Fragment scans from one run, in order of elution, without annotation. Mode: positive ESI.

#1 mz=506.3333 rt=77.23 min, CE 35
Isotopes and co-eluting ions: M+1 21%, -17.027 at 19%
489.264 | 83 / 488.498 | 1000 / 487.314 | 207 / 470.175 | 273 / 449.350 | 95 / 444.213 | 113 / 439.106 | 219 / 425.346 | 123 / 422.401 | 142 / 405.316 | 85 / 302.169 | 320 / 233.137 | 104

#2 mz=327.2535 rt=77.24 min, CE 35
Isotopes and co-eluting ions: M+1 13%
309.281 | 1000 / 291.262 | 38 / 270.286 | 22 / 253.096 | 60 / 251.005 | 125 / 249.242 | 52 / 237.209 | 28 / 235.150 | 432 / 227.128 | 46 / 217.100 | 206 / 213.241 | 28 / 175.002 | 28 / 155.058 | 25 / 136.943 | 24 / 128.970 | 35 / 121.056 | 20

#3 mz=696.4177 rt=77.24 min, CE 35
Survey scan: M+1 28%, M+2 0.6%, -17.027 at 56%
678.385 | 1000 / 677.331 | 647 / 663.588 | 109 / 654.767 | 127 / 650.247 | 280 / 644.524 | 109 / 623.818 | 186 / 606.106 | 118 / 598.863 | 172 / 597.735 | 165 / 581.640 | 118 / 516.884 | 217 / 508.343 | 238 / 494.208 | 190 / 489.163 | 172 / 481.393 | 111 / 459.331 | 200 / 414.315 | 172 / 366.894 | 109 / 355.344 | 659 / 337.184 | 235 / 218.139 | 154

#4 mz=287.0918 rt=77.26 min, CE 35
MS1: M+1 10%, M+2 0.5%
203.027 | 1000 / 202.137 | 43 / 200.966 | 28 / 158.013 | 23

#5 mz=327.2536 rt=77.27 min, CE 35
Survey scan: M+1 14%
309.215 | 1000 / 291.336 | 37 / 281.239 | 29 / 270.169 | 22 / 253.208 | 55 / 251.045 | 81 / 249.223 | 53 / 237.241 | 53 / 235.149 | 450 / 227.141 | 35 / 217.209 | 245 / 213.138 | 39 / 143.052 | 30 / 129.032 | 34 / 110.974 | 23 / 97.026 | 21

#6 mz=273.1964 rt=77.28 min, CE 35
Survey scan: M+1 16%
257.243 | 521 / 256.169 | 182 / 161.997 | 607 / 161.000 | 655 / 145.027 | 907 / 143.998 | 1000

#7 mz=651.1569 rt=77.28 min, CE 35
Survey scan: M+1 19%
565.193 | 75 / 519.166 | 682 / 475.233 | 40 / 433.291 | 64 / 313.188 | 23 / 271.089 | 1000

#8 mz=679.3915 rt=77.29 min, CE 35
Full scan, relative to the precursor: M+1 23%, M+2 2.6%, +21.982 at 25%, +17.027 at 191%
661.369 | 1000 / 660.428 | 236 / 598.547 | 324 / 577.144 | 194 / 575.225 | 530 / 573.574 | 327 / 563.732 | 369 / 559.073 | 221 / 542.959 | 294 / 537.949 | 267 / 534.666 | 559 / 532.860 | 192 / 522.303 | 177 / 507.731 | 167 / 428.057 | 194 / 397.412 | 355 / 367.261 | 284 / 349.267 | 236 / 348.134 | 162 / 345.284 | 192 / 301.154 | 267 / 237.046 | 196

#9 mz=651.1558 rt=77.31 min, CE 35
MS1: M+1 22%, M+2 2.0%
633.299 | 26 / 565.151 | 35 / 519.171 | 669 / 475.015 | 24 / 433.194 | 70 / 271.032 | 1000

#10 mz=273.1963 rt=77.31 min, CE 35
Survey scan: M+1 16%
257.197 | 463 / 256.135 | 220 / 161.997 | 515 / 160.993 | 671 / 144.998 | 746 / 143.997 | 1000

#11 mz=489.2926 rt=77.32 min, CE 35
479.756 | 26 / 474.140 | 21 / 471.375 | 284 / 453.215 | 29 / 373.357 | 27 / 359.360 | 107 / 325.335 | 1000 / 307.332 | 58 / 269.196 | 64 / 251.201 | 211 / 233.243 | 130 / 221.017 | 60 / 215.163 | 160 / 147.012 | 111

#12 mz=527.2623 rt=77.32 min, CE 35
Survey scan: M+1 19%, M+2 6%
518.058 | 211 / 509.275 | 1000 / 507.858 | 521 / 495.387 | 372 / 480.995 | 161 / 476.999 | 136 / 453.491 | 205 / 429.500 | 223 / 417.349 | 606 / 416.497 | 124 / 371.328 | 136 / 365.437 | 161 / 361.963 | 272 / 359.235 | 301 / 351.139 | 359 / 335.364 | 112 / 315.199 | 149 / 308.080 | 124 / 270.978 | 297 / 247.165 | 174 / 207.093 | 138 / 176.833 | 113

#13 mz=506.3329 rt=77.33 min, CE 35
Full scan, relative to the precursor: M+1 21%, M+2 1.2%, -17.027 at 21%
489.446 | 1000 / 466.291 | 110 / 449.175 | 131 / 447.389 | 111 / 444.422 | 221 / 442.924 | 101 / 431.441 | 111 / 425.306 | 120 / 407.121 | 100 / 403.775 | 212 / 402.320 | 292 / 398.166 | 201 / 351.342 | 101 / 323.133 | 161 / 299.152 | 181 / 297.138 | 141 / 283.111 | 242 / 275.106 | 161 / 264.990 | 131 / 262.915 | 132 / 235.254 | 142 / 166.200 | 111

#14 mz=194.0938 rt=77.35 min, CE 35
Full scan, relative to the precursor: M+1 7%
178.961 | 1000 / 177.061 | 63 / 175.070 | 36 / 165.009 | 681 / 163.041 | 912 / 162.083 | 313 / 161.046 | 281 / 151.052 | 45 / 146.967 | 335 / 143.995 | 157 / 134.063 | 171 / 132.966 | 460 / 132.008 | 50 / 130.989 | 87 / 129.996 | 78 / 119.079 | 31 / 115.975 | 110 / 101.996 | 39

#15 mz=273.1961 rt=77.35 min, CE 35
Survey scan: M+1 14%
257.164 | 500 / 161.985 | 668 / 160.992 | 654 / 145.005 | 899 / 143.997 | 1000

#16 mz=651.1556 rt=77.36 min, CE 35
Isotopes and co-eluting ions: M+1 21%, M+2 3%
633.577 | 24 / 565.212 | 61 / 519.263 | 632 / 475.217 | 50 / 433.166 | 43 / 403.150 | 25 / 271.147 | 1000

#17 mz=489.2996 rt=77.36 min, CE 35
471.432 | 488 / 461.471 | 48 / 453.033 | 69 / 444.282 | 22 / 443.376 | 49 / 390.371 | 21 / 384.048 | 23 / 359.266 | 30 / 338.413 | 22 / 326.918 | 42 / 325.357 | 1000 / 307.234 | 24 / 269.146 | 100 / 265.238 | 22 / 251.293 | 246 / 233.297 | 57 / 229.088 | 24 / 221.204 | 66 / 215.213 | 118 / 149.178 | 28 / 147.028 | 123

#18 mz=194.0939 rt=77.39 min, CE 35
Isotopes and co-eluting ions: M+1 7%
178.958 | 1000 / 177.124 | 65 / 174.987 | 32 / 164.947 | 674 / 162.998 | 956 / 162.051 | 309 / 161.026 | 272 / 151.016 | 47 / 146.926 | 307 / 143.998 | 141 / 134.000 | 160 / 132.971 | 429 / 132.091 | 50 / 130.990 | 78 / 129.998 | 75 / 118.991 | 38 / 115.920 | 111 / 101.933 | 36

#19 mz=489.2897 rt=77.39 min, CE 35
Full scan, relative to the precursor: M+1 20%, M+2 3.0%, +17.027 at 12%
471.490 | 235 / 470.857 | 130 / 431.422 | 23 / 373.350 | 29 / 325.313 | 1000 / 307.256 | 58 / 269.153 | 42 / 251.122 | 152 / 233.164 | 141 / 221.153 | 26 / 217.137 | 20 / 215.215 | 160 / 147.037 | 52

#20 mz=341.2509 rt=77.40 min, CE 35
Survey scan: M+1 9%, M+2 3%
323.254 | 1000 / 236.269 | 21 / 161.018 | 21 / 149.052 | 35 / 147.012 | 21 / 135.060 | 40 / 121.033 | 36

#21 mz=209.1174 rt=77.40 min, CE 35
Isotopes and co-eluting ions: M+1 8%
194.019 | 1000 / 181.129 | 124 / 178.063 | 20 / 177.037 | 89 / 167.975 | 428

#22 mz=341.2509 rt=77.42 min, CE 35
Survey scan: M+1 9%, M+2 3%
325.294 | 1000 / 307.256 | 33

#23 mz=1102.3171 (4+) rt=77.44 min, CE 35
1991.327 | 80 / 1807.884 | 105 / 1678.252 | 89 / 1616.082 | 98 / 1580.718 | 181 / 1536.685 | 91 / 1499.231 | 101 / 1487.265 | 185 / 1425.436 | 91 / 1404.948 | 105 / 1376.490 | 250 / 1349.847 | 98 / 1343.564 | 143 / 1327.614 | 215 / 1311.870 | 157 / 1235.023 | 185 / 1218.888 | 112 / 1199.880 | 87 / 1177.718 | 490 / 1069.424 | 271 / 1064.855 | 1000 / 1062.728 | 133

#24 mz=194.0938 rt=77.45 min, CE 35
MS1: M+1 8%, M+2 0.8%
179.013 | 1000 / 177.040 | 73 / 175.067 | 36 / 164.994 | 682 / 162.997 | 943 / 162.013 | 290 / 161.000 | 274 / 151.125 | 42 / 146.960 | 331 / 144.089 | 159 / 134.009 | 172 / 133.020 | 449 / 132.018 | 47 / 130.984 | 87 / 129.994 | 69 / 119.051 | 27 / 116.006 | 107 / 102.073 | 36

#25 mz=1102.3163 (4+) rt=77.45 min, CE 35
1808.681 | 97 / 1735.134 | 163 / 1628.943 | 93 / 1593.579 | 153 / 1537.156 | 131 / 1425.705 | 104 / 1419.844 | 194 / 1413.716 | 153 / 1376.530 | 640 / 1370.763 | 138 / 1357.404 | 260 / 1327.478 | 117 / 1311.883 | 125 / 1268.157 | 194 / 1235.328 | 135 / 1229.478 | 84 / 1200.155 | 99 / 1177.807 | 152 / 1121.327 | 143 / 1069.434 | 1000 / 1065.108 | 314 / 1028.209 | 149

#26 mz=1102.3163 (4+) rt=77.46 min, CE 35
1580.970 | 750 / 1377.024 | 406 / 1267.993 | 1000 / 1177.614 | 470 / 1119.304 | 625 / 1084.555 | 347 / 1057.397 | 406 / 1042.082 | 281 / 976.447 | 312 / 940.671 | 349

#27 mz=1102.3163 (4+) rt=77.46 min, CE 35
1852.319 | 103 / 1735.802 | 152 / 1734.879 | 160 / 1678.695 | 136 / 1593.679 | 150 / 1425.761 | 498 / 1414.056 | 93 / 1376.688 | 787 / 1370.916 | 277 / 1327.668 | 145 / 1312.126 | 106 / 1306.411 | 101 / 1268.492 | 143 / 1235.373 | 120 / 1229.470 | 163 / 1219.453 | 90 / 1178.016 | 263 / 1151.174 | 111 / 1069.566 | 1000 / 1065.330 | 579 / 1064.663 | 157 / 1028.302 | 171

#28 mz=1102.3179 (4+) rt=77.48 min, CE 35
1920.016 | 152 / 1678.232 | 138 / 1628.773 | 172 / 1536.773 | 250 / 1529.989 | 148 / 1425.521 | 353 / 1406.810 | 208 / 1376.476 | 1000 / 1370.468 | 403 / 1367.097 | 215 / 1350.006 | 180 / 1327.407 | 194 / 1228.795 | 403 / 1206.394 | 228 / 1119.254 | 203 / 1086.239 | 269 / 1085.150 | 235 / 1075.503 | 201 / 1069.270 | 372 / 1060.443 | 249 / 1028.168 | 436 / 1024.652 | 263

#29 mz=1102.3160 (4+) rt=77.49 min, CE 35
1594.197 | 115 / 1425.621 | 211 / 1419.914 | 113 / 1413.859 | 246 / 1405.391 | 115 / 1376.837 | 1000 / 1370.654 | 149 / 1361.414 | 118 / 1327.568 | 334 / 1312.294 | 141 / 1235.405 | 188 / 1229.522 | 162 / 1219.167 | 165 / 1206.374 | 120 / 1200.350 | 147 / 1177.889 | 165 / 1121.285 | 188 / 1069.479 | 851 / 1065.488 | 138 / 1064.875 | 539 / 1032.868 | 209 / 1028.555 | 160

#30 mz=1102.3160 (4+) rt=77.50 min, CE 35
1425.174 | 379 / 1069.301 | 412 / 1054.436 | 689 / 1010.123 | 517 / 960.738 | 1000 / 938.551 | 517 / 921.467 | 447 / 846.577 | 690

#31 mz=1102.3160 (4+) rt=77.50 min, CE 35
1735.381 | 173 / 1425.631 | 123 / 1414.058 | 128 / 1378.529 | 92 / 1376.865 | 1000 / 1371.070 | 106 / 1357.492 | 172 / 1327.999 | 143 / 1321.949 | 94 / 1312.436 | 109 / 1300.817 | 106 / 1268.846 | 89 / 1267.980 | 115 / 1235.437 | 85 / 1229.534 | 98 / 1178.231 | 181 / 1157.238 | 154 / 1151.727 | 115 / 1070.141 | 181 / 1069.489 | 363 / 1065.206 | 659 / 1028.505 | 178

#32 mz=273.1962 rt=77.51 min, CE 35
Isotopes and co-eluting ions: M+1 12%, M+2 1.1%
256.273 | 333 / 161.014 | 687 / 143.978 | 1000

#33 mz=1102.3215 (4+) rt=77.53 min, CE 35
1694.871 | 167 / 1546.520 | 229 / 1527.843 | 157 / 1450.956 | 167 / 1376.239 | 230 / 1302.562 | 131 / 1199.775 | 370 / 1177.781 | 132 / 1084.592 | 419 / 1069.522 | 942 / 1064.802 | 1000 / 1055.563 | 167 / 1032.521 | 465 / 1028.494 | 412 / 1007.771 | 216 / 1006.163 | 179 / 987.304 | 191 / 982.311 | 164 / 947.863 | 430 / 920.423 | 132 / 631.251 | 155 / 455.369 | 191

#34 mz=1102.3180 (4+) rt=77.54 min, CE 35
1852.183 | 342 / 1735.468 | 309 / 1678.789 | 262 / 1584.664 | 202 / 1494.096 | 155 / 1425.618 | 275 / 1377.816 | 290 / 1376.786 | 483 / 1312.837 | 242 / 1268.814 | 438 / 1257.973 | 202 / 1229.457 | 168 / 1219.220 | 229 / 1177.734 | 182 / 1086.129 | 215 / 1070.426 | 154 / 1069.603 | 1000 / 1065.297 | 711 / 1062.158 | 383 / 1028.290 | 543 / 1009.305 | 150 / 791.373 | 168

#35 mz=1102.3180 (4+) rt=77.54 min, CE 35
1229.206 | 882 / 1084.572 | 728 / 1075.689 | 602 / 1045.333 | 1000 / 939.858 | 482 / 704.647 | 481

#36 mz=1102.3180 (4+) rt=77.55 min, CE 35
1735.226 | 87 / 1726.656 | 93 / 1629.542 | 94 / 1580.695 | 80 / 1499.598 | 92 / 1487.669 | 177 / 1425.803 | 253 / 1414.955 | 74 / 1413.857 | 125 / 1376.891 | 1000 / 1370.647 | 88 / 1357.599 | 87 / 1268.632 | 115 / 1257.073 | 66 / 1235.783 | 68 / 1177.972 | 83 / 1080.790 | 85 / 1070.724 | 80 / 1069.651 | 898 / 1066.034 | 125 / 1065.390 | 303 / 1064.549 | 156

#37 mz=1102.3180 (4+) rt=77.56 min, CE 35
1809.031 | 210 / 1735.501 | 434 / 1487.852 | 171 / 1426.496 | 377 / 1425.658 | 292 / 1414.323 | 205 / 1377.693 | 689 / 1376.911 | 1000 / 1371.719 | 274 / 1370.813 | 174 / 1328.068 | 165 / 1313.111 | 166 / 1268.743 | 376 / 1235.773 | 340 / 1178.331 | 265 / 1157.386 | 212 / 1070.370 | 689 / 1069.715 | 842 / 1065.947 | 313 / 1065.296 | 997 / 1033.555 | 194 / 1028.832 | 289

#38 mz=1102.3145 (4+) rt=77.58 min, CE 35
1992.235 | 131 / 1809.318 | 161 / 1735.752 | 299 / 1629.206 | 125 / 1593.537 | 129 / 1426.180 | 361 / 1414.336 | 164 / 1377.628 | 677 / 1376.908 | 1000 / 1371.218 | 274 / 1328.336 | 125 / 1312.545 | 204 / 1301.052 | 123 / 1268.250 | 172 / 1178.855 | 217 / 1177.952 | 245 / 1151.532 | 123 / 1070.427 | 619 / 1069.622 | 752 / 1065.947 | 812 / 1065.256 | 605 / 1028.592 | 254

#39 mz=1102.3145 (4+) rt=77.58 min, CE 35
1087.661 | 1000 / 963.471 | 713 / 627.400 | 724

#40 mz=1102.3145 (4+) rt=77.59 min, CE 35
1809.481 | 144 / 1736.070 | 116 / 1735.108 | 108 / 1426.318 | 509 / 1414.972 | 158 / 1414.003 | 141 / 1377.504 | 770 / 1376.765 | 336 / 1371.113 | 229 / 1327.951 | 131 / 1322.299 | 105 / 1312.553 | 121 / 1268.812 | 177 / 1235.349 | 107 / 1229.766 | 123 / 1178.853 | 116 / 1178.015 | 212 / 1151.820 | 132 / 1069.997 | 1000 / 1065.692 | 895 / 1033.182 | 252 / 1029.092 | 200

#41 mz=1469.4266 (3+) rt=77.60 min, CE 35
1990.942 | 63 / 1852.468 | 101 / 1734.954 | 316 / 1678.869 | 246 / 1677.899 | 172 / 1619.936 | 177 / 1593.723 | 246 / 1584.353 | 76 / 1580.591 | 76 / 1537.473 | 113 / 1427.331 | 82 / 1425.631 | 1000 / 1419.774 | 372 / 1413.659 | 133 / 1410.268 | 254 / 1357.367 | 69 / 1337.521 | 63 / 1301.086 | 69 / 965.631 | 57 / 806.270 | 95 / 605.152 | 101 / 520.494 | 57

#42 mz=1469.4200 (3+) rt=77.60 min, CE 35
1851.975 | 153 / 1734.835 | 1000 / 1628.772 | 575 / 1582.362 | 327 / 1438.844 | 308 / 1425.073 | 310 / 1419.631 | 423 / 1413.703 | 633 / 1389.464 | 365 / 753.716 | 462 / 704.426 | 269

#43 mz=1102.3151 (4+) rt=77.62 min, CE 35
1735.860 | 154 / 1735.088 | 118 / 1679.043 | 134 / 1629.559 | 147 / 1426.933 | 228 / 1426.058 | 493 / 1414.031 | 180 / 1377.729 | 226 / 1376.962 | 857 / 1370.981 | 210 / 1357.785 | 118 / 1268.724 | 297 / 1235.774 | 139 / 1206.726 | 122 / 1178.651 | 117 / 1177.967 | 176 / 1151.696 | 132 / 1069.956 | 1000 / 1069.286 | 311 / 1065.302 | 704 / 1033.023 | 122 / 1028.892 | 160

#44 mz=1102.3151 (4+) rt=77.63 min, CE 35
1326.024 | 1000 / 1012.842 | 489 / 982.295 | 267 / 939.727 | 267 / 320.249 | 340

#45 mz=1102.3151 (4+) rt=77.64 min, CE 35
1736.463 | 217 / 1735.603 | 216 / 1629.443 | 248 / 1426.430 | 1000 / 1420.556 | 197 / 1415.502 | 189 / 1377.622 | 848 / 1376.913 | 903 / 1371.793 | 272 / 1371.016 | 242 / 1327.932 | 354 / 1312.994 | 297 / 1269.309 | 255 / 1268.492 | 199 / 1178.855 | 294 / 1177.981 | 218 / 1151.761 | 213 / 1070.350 | 803 / 1069.697 | 813 / 1065.913 | 749 / 1065.207 | 532 / 1028.927 | 362

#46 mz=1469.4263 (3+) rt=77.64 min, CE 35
1919.922 | 524 / 1851.614 | 631 / 1452.721 | 682 / 1425.767 | 1000 / 1419.661 | 683 / 1376.499 | 789

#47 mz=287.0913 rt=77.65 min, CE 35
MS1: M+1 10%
202.939 | 1000 / 201.027 | 25

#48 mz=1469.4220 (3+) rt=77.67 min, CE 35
1806.531 | 165 / 1593.035 | 194 / 1425.306 | 1000 / 1413.727 | 597 / 1358.635 | 378 / 1300.156 | 150 / 1202.395 | 140 / 1189.526 | 210

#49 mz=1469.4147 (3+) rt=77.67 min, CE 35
1991.278 | 326 / 1990.411 | 195 / 1735.472 | 290 / 1678.814 | 990 / 1678.006 | 115 / 1593.474 | 251 / 1581.772 | 144 / 1581.002 | 126 / 1537.135 | 123 / 1426.145 | 411 / 1425.183 | 1000 / 1414.138 | 260 / 1376.501 | 278 / 1357.630 | 317 / 1244.641 | 157 / 1223.556 | 107 / 1222.344 | 106 / 1150.968 | 337 / 1018.691 | 115

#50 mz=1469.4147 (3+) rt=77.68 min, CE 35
1828.426 | 577 / 1451.736 | 841 / 1434.984 | 461 / 1103.725 | 1000

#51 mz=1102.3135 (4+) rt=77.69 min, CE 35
389.325 | 1000

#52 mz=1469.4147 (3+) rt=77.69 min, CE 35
1991.149 | 136 / 1852.318 | 299 / 1808.649 | 237 / 1735.691 | 129 / 1734.886 | 271 / 1678.910 | 216 / 1629.086 | 88 / 1593.767 | 98 / 1537.312 | 57 / 1449.186 | 82 / 1433.154 | 45 / 1425.642 | 1000 / 1419.569 | 144 / 1416.314 | 49 / 1414.221 | 251 / 1376.732 | 449 / 1357.691 | 111 / 1357.056 | 83 / 1314.819 | 49 / 1051.469 | 52 / 806.554 | 49 / 659.482 | 46

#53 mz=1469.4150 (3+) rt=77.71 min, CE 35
1852.503 | 243 / 1843.491 | 105 / 1809.114 | 63 / 1807.059 | 76 / 1735.479 | 144 / 1678.926 | 393 / 1628.527 | 72 / 1580.962 | 40 / 1510.933 | 167 / 1452.747 | 45 / 1448.658 | 248 / 1425.620 | 1000 / 1376.228 | 158 / 1301.306 | 126 / 1188.345 | 99 / 1150.711 | 63 / 1024.992 | 126 / 704.429 | 45 / 625.101 | 36

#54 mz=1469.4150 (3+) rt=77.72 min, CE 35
1699.145 | 708 / 1657.432 | 1000 / 1451.891 | 613

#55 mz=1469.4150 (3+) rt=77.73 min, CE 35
1991.914 | 98 / 1990.978 | 205 / 1852.465 | 140 / 1808.867 | 164 / 1735.367 | 330 / 1734.705 | 238 / 1679.186 | 81 / 1678.338 | 100 / 1629.088 | 270 / 1593.653 | 77 / 1487.635 | 57 / 1428.194 | 42 / 1425.737 | 1000 / 1419.208 | 47 / 1417.803 | 39 / 1414.213 | 141 / 1413.511 | 147 / 1376.728 | 440 / 1367.358 | 47 / 1357.193 | 110 / 1301.036 | 77 / 659.352 | 98

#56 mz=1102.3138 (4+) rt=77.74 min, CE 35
1736.816 | 129 / 1735.314 | 115 / 1629.482 | 121 / 1537.479 | 115 / 1426.725 | 169 / 1425.860 | 209 / 1414.276 | 106 / 1377.614 | 460 / 1376.839 | 478 / 1371.041 | 141 / 1328.391 | 98 / 1313.013 | 167 / 1268.771 | 273 / 1235.502 | 118 / 1200.625 | 103 / 1178.091 | 237 / 1069.974 | 1000 / 1066.839 | 115 / 1065.627 | 761 / 1064.809 | 110 / 1033.145 | 142 / 1028.803 | 147

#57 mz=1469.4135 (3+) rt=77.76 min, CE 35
1736.115 | 608 / 1517.912 | 605 / 1353.323 | 606 / 1235.302 | 1000

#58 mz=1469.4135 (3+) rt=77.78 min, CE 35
1991.040 | 110 / 1908.993 | 39 / 1852.504 | 61 / 1851.742 | 52 / 1809.013 | 137 / 1808.267 | 34 / 1735.113 | 184 / 1679.531 | 48 / 1678.542 | 114 / 1628.990 | 62 / 1593.671 | 130 / 1580.574 | 45 / 1425.678 | 1000 / 1419.740 | 73 / 1414.198 | 210 / 1376.654 | 237 / 1370.579 | 44 / 1361.340 | 35 / 1327.884 | 45 / 1300.902 | 52 / 938.210 | 57 / 806.455 | 38

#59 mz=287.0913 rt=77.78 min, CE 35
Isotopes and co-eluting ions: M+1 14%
202.940 | 1000 / 201.002 | 26

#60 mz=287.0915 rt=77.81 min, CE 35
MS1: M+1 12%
202.981 | 1000 / 202.169 | 53 / 201.097 | 32

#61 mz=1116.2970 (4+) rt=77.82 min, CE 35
1393.783 | 178 / 1368.402 | 356 / 1330.753 | 180 / 1329.877 | 1000 / 1324.189 | 187 / 1314.836 | 207 / 1292.694 | 110 / 1252.741 | 116 / 1242.285 | 118 / 1102.685 | 226 / 1100.161 | 422 / 1098.611 | 462 / 1095.886 | 154 / 1094.203 | 163 / 1089.494 | 126 / 1082.624 | 255 / 1080.238 | 265 / 1078.338 | 127 / 1075.958 | 212 / 1074.198 | 123 / 1045.893 | 138 / 1041.954 | 167

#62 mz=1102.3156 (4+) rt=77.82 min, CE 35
1736.893 | 200 / 1630.770 | 225 / 1621.418 | 288 / 1595.034 | 288 / 1474.260 | 226 / 1377.965 | 787 / 1348.723 | 238 / 1313.732 | 576 / 1237.084 | 253 / 1180.658 | 191 / 1089.177 | 301 / 1087.665 | 385 / 1074.074 | 412 / 1071.700 | 1000 / 1070.466 | 511 / 1045.861 | 375 / 1033.979 | 388 / 1029.542 | 474 / 1026.566 | 472 / 1013.470 | 312 / 1001.817 | 200 / 853.873 | 438

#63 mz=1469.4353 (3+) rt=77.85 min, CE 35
1990.628 | 223 / 1899.511 | 122 / 1808.443 | 283 / 1734.811 | 1000 / 1678.063 | 272 / 1580.344 | 102 / 1546.393 | 111 / 1433.505 | 296 / 1425.418 | 495 / 1413.651 | 424 / 1399.427 | 101 / 1392.897 | 304 / 1376.351 | 304 / 1370.519 | 294

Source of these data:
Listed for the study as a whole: Petroselinum crispum, blank sample
MS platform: LTQ-FT (Thermo Fisher Scientific)
Sample: cultivar: Paramount; treatment: cultivation shelf grown; organism: Petroselinum crispum; tissue: shoot
Study: LC-MS analysis of parsley
